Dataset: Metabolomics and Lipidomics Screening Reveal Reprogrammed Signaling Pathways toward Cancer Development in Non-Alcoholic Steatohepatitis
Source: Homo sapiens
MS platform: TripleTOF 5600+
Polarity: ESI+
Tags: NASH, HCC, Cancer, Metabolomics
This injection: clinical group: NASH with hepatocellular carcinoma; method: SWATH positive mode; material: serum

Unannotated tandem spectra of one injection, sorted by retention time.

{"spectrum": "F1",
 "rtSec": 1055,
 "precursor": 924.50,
 "peaks": [[920.5652,6],[911.4941,5],[910.4808,8],[909.4263,4],[906.4561,5],[584.3144,4],[536.2948,10],[535.2968,30],[534.2936,100],[519.3189,5],[518.3223,18],[497.3398,5],[496.3380,18],[475.2237,5]]}

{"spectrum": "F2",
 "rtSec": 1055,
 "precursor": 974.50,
 "peaks": [[966.3129,7],[965.3074,21],[964.3046,25],[617.1830,10],[616.1747,21],[599.4363,12],[536.2978,8],[535.2993,19],[534.2946,58],[518.3226,15],[498.3419,12],[497.3432,52],[496.3396,100],[478.3313,10]]}

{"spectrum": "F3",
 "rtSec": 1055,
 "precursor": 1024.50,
 "peaks": [[1017.6882,9],[1016.6755,6],[1015.6701,20],[1014.6602,52],[1013.6570,100],[1003.6646,4],[1003.1660,4],[536.2993,12],[535.3002,29],[534.2969,67],[519.3253,7],[518.3234,20],[496.3385,8],[475.2215,6]]}

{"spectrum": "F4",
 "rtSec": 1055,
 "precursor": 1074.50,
 "peaks": [[1072.6310,11],[1066.6721,8],[1065.6805,9],[1064.6672,21],[1063.6665,27],[1055.6541,12],[1030.6327,7],[1029.6381,10],[584.3141,8],[536.3026,16],[535.3024,40],[534.2990,100],[518.3231,13],[496.3426,10]]}

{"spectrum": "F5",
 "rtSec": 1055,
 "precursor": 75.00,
 "peaks": [[72.0790,4],[70.0644,10],[69.0441,7],[65.0381,5],[61.0323,15],[60.0819,6],[60.0517,6],[59.0493,100],[58.0637,3],[54.0044,3],[53.0386,11],[53.0002,11],[51.0246,3],[50.0158,2]]}

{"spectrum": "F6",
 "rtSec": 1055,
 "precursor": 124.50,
 "peaks": [[120.0840,21],[119.0840,100],[118.0850,43],[117.0678,22],[115.0509,27],[103.0499,23],[91.0533,89],[79.0540,20],[77.0371,40],[73.0644,28],[65.0371,40],[59.0728,20],[59.0493,44],[58.0639,57]]}

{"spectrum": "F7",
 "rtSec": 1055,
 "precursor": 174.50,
 "peaks": [[170.0924,26],[163.0363,17],[162.1161,20],[158.1506,100],[158.0934,16],[157.0885,17],[156.0798,19],[149.0210,41],[136.1201,18],[135.1000,21],[135.0417,30],[133.0639,16],[130.0637,19],[73.0627,23]]}

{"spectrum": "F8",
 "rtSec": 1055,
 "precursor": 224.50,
 "peaks": [[220.1801,50],[219.1714,32],[217.1042,25],[215.1434,16],[205.1572,100],[204.1089,22],[177.0542,20],[165.0567,30],[159.0644,22],[149.0235,84],[145.1018,24],[141.0015,22],[93.0688,23],[73.0646,17]]}

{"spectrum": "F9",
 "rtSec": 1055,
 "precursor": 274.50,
 "peaks": [[270.3059,5],[257.3059,3],[256.2999,14],[253.1796,3],[249.1861,4],[205.0846,5],[201.0471,3],[150.0280,10],[149.0237,100],[135.1177,2],[121.1017,3],[121.0285,4],[67.0542,3],[57.0696,4]]}

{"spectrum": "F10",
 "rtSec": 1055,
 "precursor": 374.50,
 "peaks": [[371.1099,9],[364.2892,10],[355.2130,9],[349.1411,11],[341.2433,9],[335.2878,10],[297.2415,8],[275.2566,23],[149.0850,13],[149.0222,33],[148.0827,32],[147.0789,100],[119.0844,9],[107.0689,11]]}

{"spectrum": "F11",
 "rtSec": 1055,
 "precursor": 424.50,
 "peaks": [[420.3401,77],[415.3245,51],[409.2871,65],[407.2758,99],[403.3303,59],[402.3354,100],[401.3008,92],[397.3013,53],[393.2832,51],[389.2696,81],[275.1631,58],[185.1172,79],[149.0229,53],[133.0877,57]]}

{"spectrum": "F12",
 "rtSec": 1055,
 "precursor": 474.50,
 "peaks": [[419.2580,7],[314.2804,5],[313.2756,20],[258.1115,10],[186.0784,4],[185.0764,24],[184.0727,100],[166.0628,7],[163.0160,2],[124.9999,10],[105.1099,8],[104.1062,39],[86.0961,7],[60.0808,3]]}

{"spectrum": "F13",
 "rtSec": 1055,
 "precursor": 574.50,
 "peaks": [[570.3494,19],[569.3300,18],[568.3354,43],[562.3213,18],[560.3073,37],[534.2961,35],[525.2377,49],[518.3210,56],[509.2671,19],[497.3371,37],[496.3401,100],[459.2464,19],[184.0730,28],[104.1068,35]]}

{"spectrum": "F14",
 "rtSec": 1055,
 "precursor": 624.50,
 "peaks": [[618.1865,8],[617.1802,32],[616.1765,68],[612.1808,8],[611.1875,14],[610.1880,29],[608.2299,17],[536.2947,12],[535.2998,33],[534.2958,100],[518.3170,8],[496.3402,11],[475.2234,15],[355.0718,15]]}

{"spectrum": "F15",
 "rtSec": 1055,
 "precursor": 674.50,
 "peaks": [[668.1852,7],[666.1884,7],[654.1315,9],[617.1738,25],[616.1739,49],[536.2987,14],[535.2932,35],[534.2949,100],[518.3148,7],[475.2212,15],[429.0887,7],[349.1343,13],[341.0160,7],[147.0782,29]]}

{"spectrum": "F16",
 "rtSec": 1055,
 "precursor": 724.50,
 "peaks": [[719.4311,13],[705.5798,11],[704.5875,31],[703.5814,55],[536.2994,19],[535.2974,39],[534.2984,100],[518.3204,28],[475.2286,19],[388.0998,11],[387.0934,60],[349.1348,16],[184.0753,57],[147.0802,11]]}

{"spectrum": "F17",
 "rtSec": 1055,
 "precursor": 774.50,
 "peaks": [[758.0860,7],[757.5556,9],[756.5700,7],[753.4819,13],[536.2953,11],[535.2991,28],[534.3007,100],[519.3330,7],[518.3244,29],[496.3521,6],[476.2218,6],[475.2196,13],[184.0737,7],[104.1070,5]]}

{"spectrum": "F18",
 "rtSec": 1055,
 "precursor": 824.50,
 "peaks": [[807.5798,3],[806.5807,5],[537.2970,3],[536.3004,12],[535.3021,33],[534.2982,100],[520.3311,3],[519.3284,15],[518.3256,52],[497.3463,4],[496.3430,12],[475.2234,7],[459.2471,3],[104.1073,3]]}

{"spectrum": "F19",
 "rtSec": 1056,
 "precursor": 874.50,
 "peaks": [[872.5314,4],[870.4983,5],[869.5033,3],[868.5114,5],[616.1747,3],[584.3054,4],[536.2945,12],[535.2988,32],[534.2930,100],[519.3191,5],[518.3202,22],[497.3374,4],[496.3384,18],[475.2193,6]]}

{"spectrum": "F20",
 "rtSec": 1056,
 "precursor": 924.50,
 "peaks": [[922.0120,3],[910.4894,8],[907.9639,3],[906.4672,3],[904.5092,4],[537.2889,4],[536.2947,16],[535.2933,30],[534.2933,100],[519.3224,8],[518.3184,21],[497.3392,5],[496.3315,18],[475.2190,7]]}

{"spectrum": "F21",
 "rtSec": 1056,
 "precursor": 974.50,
 "peaks": [[966.3123,9],[965.3109,19],[964.3126,32],[617.1805,13],[616.1796,30],[599.4373,14],[536.2979,10],[535.3029,20],[534.2988,68],[518.3242,15],[498.3465,10],[497.3452,52],[496.3411,100],[478.3310,8]]}

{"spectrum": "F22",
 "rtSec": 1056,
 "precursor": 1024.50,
 "peaks": [[1018.6967,5],[1017.6827,11],[1016.6669,8],[1015.6674,18],[1014.6614,56],[1013.6572,100],[1003.6621,4],[536.2971,17],[535.3003,30],[534.2975,73],[519.3244,6],[518.3234,19],[496.3416,10],[475.2249,6]]}

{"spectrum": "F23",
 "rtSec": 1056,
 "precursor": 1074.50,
 "peaks": [[1072.6299,7],[1071.6188,7],[1065.6931,8],[1064.6572,15],[1063.6680,23],[1056.6608,7],[1055.6545,8],[1029.6331,7],[584.3103,8],[536.3000,18],[535.3004,28],[534.2972,100],[518.3258,11],[496.3404,7]]}

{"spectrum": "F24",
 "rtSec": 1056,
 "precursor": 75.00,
 "peaks": [[70.0632,5],[69.0456,17],[68.0502,3],[61.0294,16],[60.0820,4],[60.0539,10],[59.0498,100],[58.0323,2],[55.0172,2],[53.0396,7],[53.0024,16],[51.0225,5]]}

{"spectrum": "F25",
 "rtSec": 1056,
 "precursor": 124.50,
 "peaks": [[122.0952,23],[120.0851,23],[119.0851,100],[118.0861,66],[117.0674,25],[115.0550,16],[103.0516,15],[91.0534,67],[79.0550,17],[77.0378,28],[73.0639,21],[65.0369,22],[59.0483,43],[58.0650,39]]}

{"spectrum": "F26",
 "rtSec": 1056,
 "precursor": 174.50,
 "peaks": [[170.0961,33],[163.1244,17],[163.0448,17],[158.1529,100],[158.0976,20],[151.1131,15],[149.0245,44],[135.1009,33],[135.0455,46],[133.0641,15],[107.0484,17],[105.0704,17],[91.0549,15],[73.0643,19]]}

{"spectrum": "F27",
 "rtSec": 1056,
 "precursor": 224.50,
 "peaks": [[222.1121,33],[220.1820,26],[219.1716,24],[217.1066,24],[207.1591,18],[205.1562,100],[177.0515,20],[165.0535,23],[163.0764,18],[159.0630,34],[149.0228,75],[145.0994,19],[121.0645,18],[93.0690,21]]}

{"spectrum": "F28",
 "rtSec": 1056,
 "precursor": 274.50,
 "peaks": [[270.2770,4],[256.3012,14],[253.1773,3],[249.1888,4],[205.0854,9],[201.0473,2],[165.0649,2],[150.0263,11],[149.0231,100],[121.1003,2],[121.0293,3],[81.0703,2],[67.0543,2],[57.0707,4]]}

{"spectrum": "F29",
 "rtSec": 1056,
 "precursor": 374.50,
 "peaks": [[371.2476,7],[371.1194,8],[363.1583,6],[356.2207,6],[349.1350,11],[335.2802,9],[292.2840,6],[275.2567,22],[259.1721,6],[149.0847,7],[149.0221,22],[148.0829,33],[147.0802,100],[107.0704,11]]}

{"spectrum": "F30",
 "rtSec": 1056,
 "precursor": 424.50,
 "peaks": [[414.2026,92],[403.3211,96],[403.2390,55],[402.3369,77],[391.2859,69],[389.2705,79],[385.3133,73],[383.2527,51],[275.1639,58],[229.1573,52],[185.1179,70],[149.0229,61],[147.0803,87],[59.0588,100]]}

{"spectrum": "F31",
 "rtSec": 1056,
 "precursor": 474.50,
 "peaks": [[419.2541,7],[314.2782,5],[313.2728,18],[258.1110,10],[186.0764,4],[185.0751,22],[184.0723,100],[166.0623,6],[163.0150,2],[124.9988,9],[105.1091,6],[104.1057,33],[86.0950,6],[60.0805,3]]}

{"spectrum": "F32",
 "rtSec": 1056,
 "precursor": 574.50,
 "peaks": [[570.3484,19],[569.3358,16],[568.3369,25],[561.3124,12],[560.3087,31],[534.2981,14],[525.2330,37],[518.3144,29],[509.2612,12],[497.3362,33],[496.3356,100],[459.2482,14],[184.0711,20],[104.1053,19]]}

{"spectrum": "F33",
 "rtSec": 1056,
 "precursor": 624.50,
 "peaks": [[618.1760,9],[617.1765,37],[616.1721,75],[612.1775,8],[611.1833,14],[610.1871,27],[608.2202,13],[536.2907,14],[535.2935,33],[534.2927,100],[518.3137,14],[496.3365,10],[475.2158,23],[355.0654,17]]}

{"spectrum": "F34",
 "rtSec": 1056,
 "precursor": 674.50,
 "peaks": [[654.1260,11],[618.1819,6],[617.1752,25],[616.1761,50],[536.2921,12],[535.2956,30],[534.2921,100],[518.3186,8],[475.2237,16],[429.0876,6],[349.1299,15],[341.0135,6],[147.0784,27],[104.1053,6]]}

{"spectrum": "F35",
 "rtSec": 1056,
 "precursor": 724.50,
 "peaks": [[708.4301,9],[704.5809,41],[703.5773,77],[536.3033,14],[535.3000,25],[534.3000,100],[518.3290,13],[475.2269,14],[388.0995,15],[387.0939,62],[371.1175,10],[349.1362,15],[184.0751,60],[147.0808,13]]}

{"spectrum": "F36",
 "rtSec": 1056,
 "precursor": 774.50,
 "peaks": [[760.2181,6],[758.2125,6],[757.5591,7],[755.4866,6],[753.4859,8],[536.2981,13],[535.2982,36],[534.2966,100],[519.3333,8],[518.3210,24],[496.3525,8],[476.2401,6],[475.2243,13],[184.0750,8]]}

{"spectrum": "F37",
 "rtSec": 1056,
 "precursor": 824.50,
 "peaks": [[819.4971,4],[813.5173,4],[806.5802,8],[804.5511,4],[536.2997,13],[535.3015,31],[534.2980,100],[520.3293,4],[519.3248,17],[518.3246,58],[496.3398,8],[475.2190,10],[459.2468,5],[184.0730,3]]}

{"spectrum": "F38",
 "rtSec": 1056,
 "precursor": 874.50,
 "peaks": [[872.5254,4],[870.5182,4],[868.5230,6],[864.5205,4],[584.3098,3],[568.3375,3],[536.2906,16],[535.2912,25],[534.2928,100],[519.3193,10],[518.3167,22],[497.3485,4],[496.3360,16],[475.2174,8]]}

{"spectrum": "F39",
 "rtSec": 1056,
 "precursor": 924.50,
 "peaks": [[917.5148,3],[910.5946,3],[910.4572,5],[904.5426,4],[608.2158,3],[584.3068,3],[536.2958,11],[535.2971,21],[534.2984,100],[519.3209,5],[518.3184,21],[497.3512,8],[496.3382,18],[475.2261,6]]}

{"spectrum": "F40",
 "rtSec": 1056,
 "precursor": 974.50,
 "peaks": [[966.3227,9],[965.3043,24],[964.3098,32],[617.1816,13],[616.1763,30],[599.4369,12],[536.2936,10],[535.3008,20],[534.2969,69],[518.3192,17],[498.3427,15],[497.3437,56],[496.3385,100],[478.3260,8]]}

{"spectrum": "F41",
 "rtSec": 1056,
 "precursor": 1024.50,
 "peaks": [[1018.6890,8],[1017.6834,10],[1016.6644,9],[1015.6561,22],[1014.6577,53],[1013.6568,100],[1003.1624,4],[536.2972,12],[535.3005,43],[534.2957,81],[519.3250,7],[518.3214,22],[496.3381,10],[475.2198,6]]}

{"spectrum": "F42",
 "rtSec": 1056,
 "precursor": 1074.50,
 "peaks": [[1071.6077,12],[1064.6671,20],[1063.6699,35],[1062.6151,6],[1058.6339,8],[1057.6604,8],[1056.6331,12],[1055.6559,12],[584.3104,9],[536.2996,12],[535.2960,31],[534.2963,100],[518.3201,18],[475.2262,7]]}

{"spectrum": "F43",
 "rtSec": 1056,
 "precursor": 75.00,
 "peaks": [[73.0611,4],[72.0801,6],[69.0417,18],[61.0276,12],[60.0797,4],[60.0456,3],[59.0483,100],[58.0260,5],[57.0533,7],[56.0460,5],[55.0524,3],[53.0382,3],[53.0001,9],[51.0204,3]]}

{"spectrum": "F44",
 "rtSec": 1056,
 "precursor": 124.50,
 "peaks": [[120.0897,20],[119.0849,100],[118.0862,48],[117.0710,18],[115.0546,14],[91.0531,40],[78.0450,11],[77.0372,18],[73.0639,12],[72.0801,10],[65.0372,13],[59.0694,11],[59.0475,13],[58.0640,25]]}

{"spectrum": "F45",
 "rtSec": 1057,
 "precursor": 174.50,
 "peaks": [[171.0993,15],[170.0937,14],[163.0419,20],[161.0964,14],[158.1524,100],[149.0228,62],[135.0999,24],[135.0446,39],[133.0658,19],[107.0861,17],[93.0707,17],[77.0376,14],[73.0653,16],[57.0701,16]]}

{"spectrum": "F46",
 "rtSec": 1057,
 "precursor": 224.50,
 "peaks": [[220.1820,45],[219.1741,33],[217.1698,19],[207.1640,26],[206.1672,20],[205.1582,100],[177.1304,31],[165.0595,16],[159.0680,25],[158.0304,22],[149.0245,69],[141.0040,16],[93.0690,20],[77.0376,18]]}

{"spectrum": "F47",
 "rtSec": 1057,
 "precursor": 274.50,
 "peaks": [[269.2166,3],[256.3012,13],[249.1880,5],[205.0863,6],[201.0481,4],[150.0277,10],[149.0242,100],[121.1017,4],[121.0287,4],[107.0849,3],[95.0868,3],[81.0699,4],[67.0557,3],[57.0699,5]]}

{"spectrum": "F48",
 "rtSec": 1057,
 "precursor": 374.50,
 "peaks": [[371.1131,14],[356.0763,9],[355.2211,10],[349.1356,12],[341.2563,9],[297.2342,8],[275.2610,22],[259.1674,10],[149.0242,35],[148.0849,39],[147.0812,100],[119.0869,11],[107.0709,10],[85.0278,8]]}

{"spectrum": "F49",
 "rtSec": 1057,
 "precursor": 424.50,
 "peaks": [[421.3476,56],[420.3458,80],[419.3177,64],[415.1561,68],[414.1987,89],[409.2917,70],[407.1962,82],[403.3381,55],[402.3393,86],[401.2894,54],[389.2687,100],[385.3202,58],[229.1617,52],[147.0795,78]]}

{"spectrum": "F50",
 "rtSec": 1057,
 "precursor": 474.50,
 "peaks": [[419.2535,6],[314.2762,6],[313.2723,19],[258.1081,10],[186.0761,4],[185.0743,24],[184.0713,100],[166.0616,6],[124.9982,10],[105.1081,6],[104.1049,33],[86.0945,6],[60.0796,3]]}

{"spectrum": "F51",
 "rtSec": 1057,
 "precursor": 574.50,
 "peaks": [[570.3399,11],[569.3340,11],[568.3370,22],[560.3105,28],[534.2916,19],[525.2333,22],[518.3206,23],[509.2579,12],[497.3405,38],[496.3368,100],[478.3261,8],[459.2414,11],[184.0722,18],[104.1051,14]]}

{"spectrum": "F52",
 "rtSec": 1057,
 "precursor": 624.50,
 "peaks": [[618.4176,9],[617.1815,35],[616.1777,76],[611.1815,15],[610.1924,31],[608.2275,12],[557.1686,9],[536.2961,13],[535.2965,29],[534.2970,100],[518.3257,13],[496.3388,9],[475.2242,22],[355.0717,17]]}

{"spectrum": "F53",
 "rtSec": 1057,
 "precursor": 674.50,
 "peaks": [[668.1790,8],[666.1882,9],[654.1297,9],[617.1923,25],[616.1750,49],[615.1684,7],[536.2960,17],[535.2982,40],[534.2953,100],[518.3274,11],[475.2228,16],[429.0948,9],[349.1344,27],[147.0815,34]]}

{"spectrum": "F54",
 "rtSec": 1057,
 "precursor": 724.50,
 "peaks": [[710.3993,10],[704.5695,34],[703.5738,56],[655.1421,10],[584.3099,11],[536.3027,12],[535.2947,29],[534.2988,100],[518.3156,17],[388.0985,12],[387.0969,46],[349.1338,25],[184.0743,41],[147.0818,15]]}

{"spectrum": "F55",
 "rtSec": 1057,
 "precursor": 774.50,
 "peaks": [[767.4369,7],[759.2176,8],[758.2162,10],[758.0849,8],[756.5260,7],[754.4691,8],[753.4689,13],[536.2968,12],[535.2960,30],[534.2925,100],[518.3223,31],[496.3376,8],[475.2185,11],[184.0719,7]]}

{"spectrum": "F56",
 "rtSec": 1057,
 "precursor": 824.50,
 "peaks": [[818.5230,5],[807.5845,4],[806.5669,9],[804.5557,4],[584.3054,3],[536.2930,12],[535.2949,47],[534.2936,100],[519.3188,24],[518.3193,60],[497.3377,5],[496.3306,8],[475.2149,8],[459.2431,6]]}

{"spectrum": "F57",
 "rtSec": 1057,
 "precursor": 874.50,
 "peaks": [[868.5063,5],[866.4623,4],[584.3082,6],[560.3040,4],[546.3465,4],[537.2950,5],[536.2945,16],[535.2943,34],[534.2923,100],[519.3237,8],[518.3174,31],[497.3355,6],[496.3357,21],[475.2136,12]]}

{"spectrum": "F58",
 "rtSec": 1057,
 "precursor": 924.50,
 "peaks": [[911.4866,4],[910.4723,5],[907.4852,3],[906.2606,3],[904.5038,4],[584.3101,4],[536.2999,14],[535.2994,30],[534.2974,100],[519.3256,6],[518.3224,17],[497.3424,5],[496.3398,15],[475.2220,5]]}

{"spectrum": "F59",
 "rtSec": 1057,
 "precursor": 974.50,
 "peaks": [[966.3112,13],[965.3083,30],[964.3004,39],[617.1812,19],[616.1764,38],[599.4421,11],[536.2980,9],[535.3003,25],[534.2964,86],[518.3230,25],[498.3479,9],[497.3411,42],[496.3393,100],[478.3288,9]]}

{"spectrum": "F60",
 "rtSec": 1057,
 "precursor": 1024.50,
 "peaks": [[1018.6826,12],[1017.6812,17],[1016.6560,7],[1015.6544,24],[1014.6537,57],[1013.6519,100],[1002.6645,5],[536.2925,14],[535.2947,35],[534.2937,87],[519.3211,10],[518.3186,26],[496.3342,12],[475.2195,7]]}

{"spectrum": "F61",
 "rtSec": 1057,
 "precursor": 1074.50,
 "peaks": [[1070.7152,6],[1065.6761,9],[1064.6615,18],[1063.6658,22],[1062.6135,5],[1056.6213,14],[1055.6404,18],[1029.6460,6],[584.3137,6],[536.2950,16],[535.2975,31],[534.2933,100],[518.3176,13],[496.3356,6]]}

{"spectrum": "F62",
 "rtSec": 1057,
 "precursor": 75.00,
 "peaks": [[72.0812,5],[72.0438,6],[70.0654,4],[69.0434,17],[68.0493,4],[67.0557,4],[61.0298,7],[60.0800,7],[60.0498,8],[59.0489,100],[57.0463,5],[55.0565,5],[53.0405,6],[53.0023,17]]}

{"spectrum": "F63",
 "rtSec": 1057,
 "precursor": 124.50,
 "peaks": [[120.0895,14],[119.0857,100],[118.0843,90],[117.0712,24],[115.0550,21],[107.0737,13],[91.0548,65],[78.0450,13],[77.0378,22],[73.0638,26],[65.0386,29],[59.0718,13],[59.0484,29],[58.0653,51]]}

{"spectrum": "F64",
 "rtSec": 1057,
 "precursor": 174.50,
 "peaks": [[170.1014,19],[164.1105,27],[163.1243,20],[163.0367,19],[158.1542,100],[158.1035,19],[152.1444,21],[150.0242,19],[149.0233,64],[135.0440,30],[133.0702,15],[102.0916,17],[93.0718,16],[73.0657,26]]}

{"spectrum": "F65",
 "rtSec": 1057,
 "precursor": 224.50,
 "peaks": [[220.1843,59],[219.1765,29],[217.1923,21],[217.1060,41],[209.1087,22],[207.1637,22],[205.1577,78],[177.0552,25],[165.0529,23],[159.0657,24],[149.0219,100],[133.0979,34],[91.0530,26],[73.0657,25]]}

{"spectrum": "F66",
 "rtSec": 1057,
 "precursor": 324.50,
 "peaks": [[305.3024,2],[304.2999,7],[277.2166,3],[209.1128,2],[148.0818,12],[147.0786,100],[119.0834,11]]}

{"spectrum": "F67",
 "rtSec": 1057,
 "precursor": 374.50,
 "peaks": [[371.3179,9],[371.1218,17],[365.2831,9],[355.2191,9],[349.1364,14],[335.2800,13],[313.2216,8],[275.2570,24],[259.1707,9],[149.0232,26],[148.0836,38],[147.0809,100],[119.0857,13],[107.0696,13]]}

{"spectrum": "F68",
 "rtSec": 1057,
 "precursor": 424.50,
 "peaks": [[421.2747,57],[420.3316,70],[414.1989,100],[411.3462,50],[407.2758,51],[402.3331,55],[401.3033,52],[389.2663,50],[385.3062,61],[383.2785,54],[373.2719,47],[371.2520,58],[147.0771,92],[59.0587,50]]}

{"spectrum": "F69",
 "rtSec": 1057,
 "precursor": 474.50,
 "peaks": [[419.2526,7],[339.2846,2],[314.2737,5],[313.2702,20],[258.1073,10],[186.0758,4],[185.0736,39],[184.0708,100],[166.0610,6],[124.9973,10],[105.1083,7],[104.1047,43],[86.0943,7],[60.0794,3]]}

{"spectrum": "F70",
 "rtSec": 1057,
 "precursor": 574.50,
 "peaks": [[569.3196,14],[568.3350,18],[561.3062,12],[560.3083,44],[534.2936,17],[525.2288,22],[518.3196,19],[501.2314,12],[497.3391,32],[496.3374,100],[478.3252,10],[459.2450,11],[184.0717,23],[104.1048,16]]}

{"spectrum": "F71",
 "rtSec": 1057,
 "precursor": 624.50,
 "peaks": [[618.4127,11],[617.1829,33],[616.1785,76],[614.1840,9],[612.1908,11],[611.1874,14],[610.1896,27],[608.2308,14],[536.2982,18],[535.3016,36],[534.2971,100],[518.3195,13],[475.2216,15],[355.0711,14]]}

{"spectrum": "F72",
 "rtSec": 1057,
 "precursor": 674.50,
 "peaks": [[670.2048,7],[654.1456,16],[652.4018,8],[617.1783,21],[616.1733,52],[584.3140,7],[536.2961,16],[535.2969,34],[534.2950,100],[518.3209,13],[475.2189,16],[429.0860,8],[349.1322,18],[147.0798,31]]}

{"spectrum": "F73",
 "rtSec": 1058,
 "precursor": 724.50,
 "peaks": [[704.5732,51],[703.5693,75],[655.1314,17],[584.3137,18],[536.2873,12],[535.2989,42],[534.2958,100],[518.3217,20],[388.0938,18],[387.0896,73],[371.1114,16],[349.1350,21],[184.0721,54],[147.0779,23]]}

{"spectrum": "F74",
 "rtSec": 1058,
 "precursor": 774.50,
 "peaks": [[758.2310,7],[756.5465,8],[754.4610,7],[753.4664,15],[752.4517,6],[536.2930,13],[535.2913,28],[534.2915,100],[519.3203,7],[518.3215,27],[496.3402,12],[475.2194,12],[414.1941,6],[184.0709,6]]}

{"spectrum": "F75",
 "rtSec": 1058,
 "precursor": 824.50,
 "peaks": [[807.5657,4],[806.5696,9],[805.5838,4],[536.2901,13],[535.2986,31],[534.2955,100],[520.3416,3],[519.3250,21],[518.3218,59],[497.3423,4],[496.3391,15],[475.2181,10],[459.2498,4],[104.1047,4]]}

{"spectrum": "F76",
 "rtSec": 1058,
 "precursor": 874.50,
 "peaks": [[868.4943,7],[854.5782,6],[584.3105,5],[577.5167,4],[560.3145,5],[536.2957,20],[535.3000,32],[534.2969,100],[519.3226,7],[518.3223,33],[497.3443,4],[496.3355,10],[476.2231,4],[475.2146,7]]}

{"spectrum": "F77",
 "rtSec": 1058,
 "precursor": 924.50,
 "peaks": [[910.4874,6],[907.9547,4],[906.2324,3],[904.4857,4],[584.3188,6],[536.3003,12],[535.2988,33],[534.2942,100],[532.6014,4],[519.3231,6],[518.3207,24],[497.3403,7],[496.3410,20],[475.2206,6]]}

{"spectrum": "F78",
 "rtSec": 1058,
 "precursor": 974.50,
 "peaks": [[966.3185,10],[965.2996,33],[964.3051,47],[617.1797,27],[616.1757,42],[599.4335,9],[536.2969,12],[535.2982,28],[534.2951,81],[518.3201,26],[498.3423,13],[497.3405,46],[496.3382,100],[478.3188,7]]}

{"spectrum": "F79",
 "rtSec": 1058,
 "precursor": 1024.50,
 "peaks": [[1018.6844,17],[1017.6832,24],[1016.6498,9],[1015.6568,20],[1014.6562,51],[1013.6505,92],[536.2957,20],[535.2980,46],[534.2941,100],[519.3234,8],[518.3184,28],[497.3370,7],[496.3381,19],[475.2230,6]]}

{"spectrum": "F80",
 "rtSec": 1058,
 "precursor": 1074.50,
 "peaks": [[1071.6354,12],[1065.6626,6],[1064.6761,20],[1063.6643,24],[1056.6522,15],[1055.6494,18],[1054.6249,9],[1051.5641,8],[584.3141,7],[536.2980,16],[535.2977,33],[534.2953,100],[518.3206,13],[496.3419,8]]}

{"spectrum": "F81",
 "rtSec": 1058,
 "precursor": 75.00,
 "peaks": [[72.0798,8],[72.0434,3],[70.0650,7],[69.0432,16],[65.0391,4],[61.0406,8],[61.0275,6],[60.0795,6],[60.0493,9],[59.0498,100],[58.9922,3],[56.0471,3],[53.0393,5],[53.0013,16]]}

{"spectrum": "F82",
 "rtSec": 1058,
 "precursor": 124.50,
 "peaks": [[119.0855,100],[118.0859,87],[117.0701,28],[115.0524,27],[108.0804,19],[103.0555,21],[91.0545,82],[79.0527,18],[77.0392,40],[73.0644,30],[65.0382,32],[59.0711,22],[59.0486,44],[58.0652,81]]}

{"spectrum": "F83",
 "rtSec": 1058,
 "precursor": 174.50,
 "peaks": [[163.1208,20],[163.0400,35],[162.1145,24],[159.0774,21],[158.1552,100],[158.0953,32],[149.0221,87],[135.1008,28],[135.0453,54],[105.0683,21],[102.0932,24],[93.0697,32],[77.0393,25],[73.0643,24]]}

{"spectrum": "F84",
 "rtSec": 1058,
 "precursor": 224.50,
 "peaks": [[220.1825,38],[217.1062,21],[209.1514,22],[206.1596,23],[205.1553,93],[203.0598,22],[173.0803,28],[165.0538,28],[159.0629,25],[149.0218,100],[145.1003,24],[140.9991,21],[129.0692,23],[93.0672,20]]}

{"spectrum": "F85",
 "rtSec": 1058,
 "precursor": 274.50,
 "peaks": [[270.2825,5],[257.3003,3],[256.3014,15],[255.2036,4],[253.1684,4],[251.1924,3],[205.0841,6],[201.0447,4],[150.0252,11],[149.0226,100],[147.1132,3],[121.0265,4],[95.0832,3],[57.0685,3]]}

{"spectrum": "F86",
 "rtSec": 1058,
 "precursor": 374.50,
 "peaks": [[371.1167,17],[359.2302,18],[355.0713,13],[349.1361,10],[335.2756,11],[327.2384,9],[313.2204,9],[297.2428,8],[275.2580,13],[259.1719,8],[149.0224,33],[148.0836,41],[147.0813,100],[119.0864,11]]}

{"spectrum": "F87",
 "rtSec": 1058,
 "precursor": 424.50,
 "peaks": [[422.3225,45],[421.3555,37],[414.1985,74],[413.2520,51],[411.3443,53],[407.1945,51],[403.3144,60],[403.1456,51],[402.3349,69],[389.2739,57],[385.3135,72],[185.1229,39],[147.0775,70],[59.0602,100]]}

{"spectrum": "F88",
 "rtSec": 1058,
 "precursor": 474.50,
 "peaks": [[419.2563,6],[339.2862,2],[314.2757,5],[313.2715,20],[258.1075,9],[186.0749,4],[185.0742,29],[184.0711,100],[166.0612,6],[124.9975,10],[105.1080,6],[104.1044,39],[86.0942,6],[60.0795,3]]}

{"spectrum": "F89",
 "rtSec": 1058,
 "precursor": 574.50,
 "peaks": [[569.3234,23],[568.3378,27],[562.3082,18],[561.3104,43],[560.3109,100],[534.2955,19],[525.2361,32],[518.3173,22],[501.2384,24],[497.3447,28],[496.3370,80],[459.2421,21],[184.0727,18],[104.1041,20]]}

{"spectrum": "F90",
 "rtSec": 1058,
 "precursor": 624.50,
 "peaks": [[617.1809,30],[616.1769,76],[614.1786,13],[612.1875,13],[611.1852,18],[610.1948,26],[608.2249,14],[557.1556,9],[536.3005,13],[535.3000,33],[534.2971,100],[518.3224,12],[475.2222,14],[355.0670,15]]}

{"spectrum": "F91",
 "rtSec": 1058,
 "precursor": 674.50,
 "peaks": [[666.1853,8],[656.3688,10],[654.1262,16],[618.1753,8],[617.1757,26],[616.1730,61],[536.2941,12],[535.2950,31],[534.2949,100],[518.3212,10],[475.2178,14],[349.1367,19],[148.0800,7],[147.0781,31]]}
